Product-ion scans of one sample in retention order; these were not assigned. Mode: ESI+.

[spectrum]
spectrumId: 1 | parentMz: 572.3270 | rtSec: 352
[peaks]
(120.9585,40); (122.9593,5); (142.9398,27); (289.1453,65); (290.1490,12);
(291.1465,5); (307.1556,5); (311.1277,100); (329.1405,5); (431.2899,5);
(444.2586,6); (493.3181,4); (522.3087,39); (522.8135,19); (523.3109,6);
(570.2737,7)

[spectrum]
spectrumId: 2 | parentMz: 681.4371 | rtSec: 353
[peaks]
(415.2825,100); (416.2865,27); (417.2892,5); (433.2895,12); (434.2971,5)

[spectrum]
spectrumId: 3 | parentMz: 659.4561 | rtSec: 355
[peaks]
(215.1802,5); (221.1549,5); (247.1698,4); (254.2126,12); (339.2692,9);
(357.2796,100); (358.2830,28)

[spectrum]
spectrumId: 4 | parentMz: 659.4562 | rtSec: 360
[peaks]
(161.1328,4); (175.1497,5); (195.1389,5); (247.1693,4); (275.2024,5);
(321.2582,4); (337.2527,6); (339.2698,8); (355.2638,8); (356.2672,4);
(357.2802,100); (358.2837,31)

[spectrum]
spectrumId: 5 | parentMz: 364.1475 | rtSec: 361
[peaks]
(98.0073,46); (99.0104,6); (100.0033,5); (117.0711,7); (120.0822,4);
(140.0542,100); (141.0573,22); (142.0501,12); (171.0961,16); (172.0992,5);
(197.0757,39); (198.0782,10); (199.0724,4); (250.1602,21); (251.1640,10);
(268.1528,6)

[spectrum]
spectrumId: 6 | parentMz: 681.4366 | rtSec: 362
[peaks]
(125.0018,4); (413.2668,19); (415.2826,100); (416.2851,31); (433.2967,10);
(679.3774,5)

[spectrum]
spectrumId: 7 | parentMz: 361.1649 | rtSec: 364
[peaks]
(98.0074,47); (117.0712,6); (120.0823,4); (140.0542,100); (141.0572,9);
(142.0506,4); (171.0962,16); (197.0756,33); (250.1601,19); (251.1629,4);
(268.1502,7)

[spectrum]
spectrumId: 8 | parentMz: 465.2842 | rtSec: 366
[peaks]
(95.0878,4); (147.0823,3); (155.0680,3); (195.0063,5); (299.2586,20);
(300.2578,3); (397.3085,3); (419.2186,32); (420.2236,13); (463.2637,12);
(465.2824,100)

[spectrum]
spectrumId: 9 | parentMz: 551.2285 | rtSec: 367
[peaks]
(89.0608,12); (107.0881,2); (121.0653,20); (133.0860,25); (147.0806,10);
(149.0986,3); (163.1155,4); (165.0926,24); (166.0951,5); (167.1099,4);
(177.1140,13); (183.1024,3); (195.0600,2); (205.1612,12); (206.1629,2);
(209.1199,5); (231.1762,2); (233.1927,15); (234.1913,3); (235.1951,2);
(249.1857,11); (250.1833,2); (271.1548,3); (277.2151,15); (278.2220,2);
(315.1863,4); (359.2068,18); (360.2087,5); (431.2808,2); (439.0923,2);
(447.2546,2); (471.2688,3); (471.3321,4); (548.3210,2); (551.2269,100)

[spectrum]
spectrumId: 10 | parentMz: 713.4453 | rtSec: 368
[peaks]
(713.4447,100)

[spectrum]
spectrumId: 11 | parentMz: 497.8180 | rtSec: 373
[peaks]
(87.0466,11); (89.0614,74); (121.0661,8); (124.0815,9); (133.0873,100);
(144.0788,25); (147.0813,48); (166.0911,12); (173.0963,13); (177.1133,44);
(191.1085,19); (199.0956,9); (221.1395,14); (259.2061,14); (261.1317,11);
(305.1582,29); (349.1833,32); (393.2097,35); (407.2054,11); (421.2221,9);
(437.2362,45); (438.2382,8); (451.2339,19); (452.2363,9); (465.2475,9);
(481.2632,52); (482.2675,11); (495.2570,33); (496.2602,12)

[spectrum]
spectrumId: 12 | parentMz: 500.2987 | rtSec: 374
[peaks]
(89.0617,10); (102.0691,2); (133.0872,12); (134.0907,1); (144.0782,3);
(147.0826,6); (166.0914,3); (177.1138,6); (191.1082,2); (199.0956,2);
(221.1382,2); (243.1209,1); (261.1303,2); (287.1498,1); (305.1560,3);
(349.1850,5); (350.1869,1); (377.1960,2); (391.1926,1); (393.2092,5);
(407.2064,2); (437.2374,8); (438.2382,2); (451.2313,3); (465.2489,2);
(481.2653,9); (482.2669,2); (495.2569,5); (497.2862,4); (497.7894,2);
(500.2954,100)

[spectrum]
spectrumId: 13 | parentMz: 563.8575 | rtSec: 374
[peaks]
(294.2049,100); (295.2084,16)

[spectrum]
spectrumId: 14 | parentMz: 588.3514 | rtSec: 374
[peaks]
(89.0613,10); (133.0874,14); (144.0781,6); (166.0910,3); (177.1135,7);
(188.1048,2); (221.1384,2); (316.1868,47); (317.1914,7); (393.2120,4);
(437.2370,5); (481.2615,5); (525.2879,7); (526.2932,2); (539.2820,2);
(569.3149,6); (570.3178,2); (583.3107,3); (585.3391,4); (585.8373,3);
(588.3483,100)

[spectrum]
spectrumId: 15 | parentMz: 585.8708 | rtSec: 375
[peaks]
(87.0452,4); (89.0615,13); (133.0872,28); (144.0783,8); (147.0821,5);
(166.0918,5); (177.1129,12); (221.1400,4); (316.1869,100); (317.1906,15);
(437.2360,5); (481.2619,6); (525.2902,9); (569.3162,10)

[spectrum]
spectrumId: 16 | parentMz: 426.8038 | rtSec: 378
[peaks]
(90.0565,42); (183.1761,7); (223.1384,9); (225.1545,5); (241.1494,14);
(259.1593,20); (261.1752,7); (266.1803,51); (267.1839,7); (272.2222,10);
(282.1758,5); (284.1914,84); (285.1942,11); (302.2007,71); (303.2057,14);
(310.1701,56); (311.1741,11); (320.2128,11); (328.1805,100); (329.1839,18);
(346.1903,21); (347.1942,5); (399.2186,12)

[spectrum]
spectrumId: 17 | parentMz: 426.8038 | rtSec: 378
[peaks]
(90.0565,44); (91.0605,4); (183.1758,4); (223.1390,13); (225.1517,5);
(239.1308,5); (241.1490,16); (243.1654,6); (259.1599,20); (261.1742,6);
(266.1807,61); (267.1847,12); (272.2238,9); (277.1711,5); (282.1765,4);
(284.1907,93); (285.1939,16); (300.1848,5); (302.2014,82); (303.2067,13);
(310.1705,77); (311.1730,13); (314.1660,6); (320.2132,12); (328.1800,100);
(329.1830,20); (346.1913,20); (347.1957,4); (399.2164,8)

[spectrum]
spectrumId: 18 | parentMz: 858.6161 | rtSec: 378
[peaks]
(316.1873,100); (317.1905,16); (758.4752,6)

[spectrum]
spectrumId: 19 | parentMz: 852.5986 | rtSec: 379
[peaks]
(310.1704,11); (311.1274,26); (316.1872,100); (328.1808,19); (346.1909,5);
(399.2166,9); (537.3958,7); (581.3840,94); (582.3868,32); (583.3886,6);
(599.3939,4); (752.5157,13); (753.5167,6); (757.4710,94); (758.4744,37);
(759.4786,7)

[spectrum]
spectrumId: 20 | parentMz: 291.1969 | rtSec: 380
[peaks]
(81.9998,5); (95.0877,9); (109.0995,5); (112.0382,8); (128.0030,11);
(146.0141,16); (161.0009,7); (164.0239,8); (166.0569,8); (217.0489,7);
(223.1376,30); (225.1541,7); (235.0650,6); (239.1339,9); (241.1488,24);
(259.1555,22); (260.1620,5); (261.1772,8); (262.1765,6); (264.1707,7);
(266.1789,100); (267.1847,7); (277.1710,9); (282.1760,12); (284.1897,89);
(285.1945,20)

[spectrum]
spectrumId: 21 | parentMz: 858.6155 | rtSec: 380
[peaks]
(316.1871,100); (317.1904,17); (758.4742,6)

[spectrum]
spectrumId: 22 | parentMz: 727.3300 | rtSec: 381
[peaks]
(121.0649,1); (133.0885,1); (177.1182,1); (193.0878,4); (194.0893,1);
(233.1873,1); (277.2176,1); (278.2197,1); (294.2049,2); (313.2757,5);
(316.1891,1); (393.1635,2); (453.1874,1); (453.2932,1); (454.1901,1);
(454.2949,1); (459.3483,1); (603.3668,1); (607.3780,1); (625.3882,2);
(626.3906,2); (627.3959,3); (628.4126,1); (724.4171,1); (725.4153,1);
(727.3314,100)

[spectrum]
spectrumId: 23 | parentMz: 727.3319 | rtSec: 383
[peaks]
(89.0603,1); (133.0864,3); (177.1104,1); (191.1071,1); (233.1925,2);
(277.2169,2); (294.2046,1); (313.2754,5); (314.2769,1); (316.1892,3);
(436.2773,1); (454.2932,1); (455.2968,1); (457.3013,1); (459.3408,1);
(535.3130,1); (603.3648,1); (607.3804,2); (609.3796,1); (625.3876,1);
(626.3943,1); (627.4000,1); (647.4323,1); (676.4044,1); (676.9153,1);
(724.2944,1); (724.4303,1); (725.4153,1); (727.3313,100)

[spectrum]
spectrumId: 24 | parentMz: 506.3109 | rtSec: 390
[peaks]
(121.0657,4); (133.0875,5); (311.1242,5); (456.2711,10); (506.3101,100)

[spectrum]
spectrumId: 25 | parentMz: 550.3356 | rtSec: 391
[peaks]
(199.0990,5); (407.2018,4); (500.2968,15); (500.7979,10); (548.8332,4);
(550.3361,100)

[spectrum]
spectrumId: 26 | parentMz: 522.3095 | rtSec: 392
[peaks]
(89.0612,3); (102.0674,1); (121.0657,5); (133.0874,7); (134.0903,1);
(144.0787,2); (147.0809,2); (165.0914,2); (166.0926,3); (177.1138,3);
(221.1388,1); (233.1915,6); (259.2056,1); (277.2154,3); (278.2228,1);
(287.1426,1); (331.1724,1); (363.1804,2); (407.2066,3); (408.2093,2);
(451.2309,6); (452.2354,1); (495.2535,3); (519.3022,6); (519.8037,3);
(520.3049,2); (522.3089,100)

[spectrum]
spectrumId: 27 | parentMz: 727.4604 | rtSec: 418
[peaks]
(727.2984,1); (727.4604,100)

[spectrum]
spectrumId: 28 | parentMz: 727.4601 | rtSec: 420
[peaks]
(651.4144,1); (727.4603,100)

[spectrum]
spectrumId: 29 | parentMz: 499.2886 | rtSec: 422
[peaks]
(85.1028,2); (87.0464,9); (88.0497,2); (89.0618,7); (107.0882,2);
(121.0658,13); (133.0875,15); (135.0820,3); (147.0809,4); (149.0938,2);
(165.0916,16); (177.1145,4); (199.0948,3); (209.1186,3); (233.1905,5);
(235.1695,3); (247.2070,12); (271.1515,2); (277.2180,2); (278.2191,2);
(287.1430,2); (291.2311,8); (339.2218,3); (359.2075,5); (375.1965,2);
(389.1737,3); (407.2044,3); (451.2247,3); (484.2864,2); (485.2926,2);
(485.3511,3); (496.2801,3); (499.2873,100)

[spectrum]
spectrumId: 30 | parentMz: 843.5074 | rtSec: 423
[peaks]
(87.0454,1); (277.2187,1); (278.2222,1); (839.5565,1); (840.5560,1);
(843.5073,100)

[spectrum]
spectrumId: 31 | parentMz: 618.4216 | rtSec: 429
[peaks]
(87.0457,100); (88.0488,5); (121.0660,14); (131.0716,8); (133.0875,8);
(147.0819,12); (149.0978,5); (165.0919,21); (175.0987,5); (209.1180,8);
(219.1232,13); (233.1913,56); (234.1949,10); (259.2074,4); (277.2172,64);
(278.2206,14); (321.2431,9); (393.9717,4); (475.9935,5); (477.9919,6);
(489.2686,5); (540.0067,22); (558.0160,6); (618.4206,63)

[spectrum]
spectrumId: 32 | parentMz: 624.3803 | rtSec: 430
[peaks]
(540.0070,9); (622.0289,76); (624.3805,100)

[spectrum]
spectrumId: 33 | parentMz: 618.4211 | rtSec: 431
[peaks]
(87.0455,100); (88.0490,5); (89.0597,5); (121.0662,16); (131.0717,7);
(133.0867,11); (147.0818,15); (149.0967,5); (165.0916,20); (175.0981,5);
(209.1181,7); (219.1229,14); (233.1912,51); (234.1946,9); (259.2075,5);
(277.2171,54); (278.2202,15); (321.2411,7); (331.9568,5); (393.9722,13);
(413.9781,5); (415.9736,7); (455.9868,9); (475.9937,12); (477.9901,21);
(540.0071,51); (558.0173,17); (618.4203,61)

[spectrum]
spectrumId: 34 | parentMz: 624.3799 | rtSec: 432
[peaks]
(477.9892,4); (540.0058,11); (622.0286,100); (624.3798,53)

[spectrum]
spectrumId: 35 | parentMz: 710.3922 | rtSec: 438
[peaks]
(86.0074,1); (133.0877,1); (218.0853,1); (233.1880,1); (234.1991,1);
(277.2184,1); (278.2206,1); (651.4107,2); (707.4413,1); (708.5090,1);
(710.3925,100)

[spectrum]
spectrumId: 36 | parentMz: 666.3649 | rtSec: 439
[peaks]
(86.0060,1); (130.0331,1); (133.0872,1); (233.1895,1); (277.2170,1);
(278.2197,1); (607.3791,1); (608.3809,1); (663.4049,1); (664.4468,1);
(666.3652,100)

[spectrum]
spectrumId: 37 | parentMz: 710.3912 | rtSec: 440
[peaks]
(89.0640,1); (131.0353,1); (165.0918,1); (233.1860,1); (277.2204,1);
(651.4214,1); (707.4556,1); (707.8842,1); (708.3768,1); (708.4973,1);
(710.3903,100)

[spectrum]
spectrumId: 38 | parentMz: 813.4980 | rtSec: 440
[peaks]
(101.0621,2); (121.0658,1); (133.0869,2); (145.0883,1); (149.0599,1);
(175.0769,2); (177.1150,1); (193.0872,14); (194.0895,1); (209.1166,1);
(219.1027,1); (233.1883,2); (277.2180,2); (321.2447,1); (325.1656,1);
(810.5427,1); (813.4974,100)

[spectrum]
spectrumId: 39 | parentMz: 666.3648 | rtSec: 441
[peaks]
(89.0624,1); (121.0646,1); (133.0876,1); (233.1892,2); (277.2205,2);
(607.3821,2); (663.4155,1); (664.3517,1); (666.3649,100)

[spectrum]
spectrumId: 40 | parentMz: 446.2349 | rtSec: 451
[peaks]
(115.0764,2); (387.2545,4); (443.3368,7); (444.3445,3); (446.2345,100)

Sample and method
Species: Homo sapiens
Instrument: maXis
Preparation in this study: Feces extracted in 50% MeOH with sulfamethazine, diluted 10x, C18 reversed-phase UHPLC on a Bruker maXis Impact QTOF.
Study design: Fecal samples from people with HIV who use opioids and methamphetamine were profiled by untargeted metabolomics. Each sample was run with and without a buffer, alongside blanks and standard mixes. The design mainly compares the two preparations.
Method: C18 RP-UHPLC, Bruker maXis Impact
Extract: 50% methanol
Treatment: with buffer
Clinical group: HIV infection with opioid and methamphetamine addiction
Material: feces
Title: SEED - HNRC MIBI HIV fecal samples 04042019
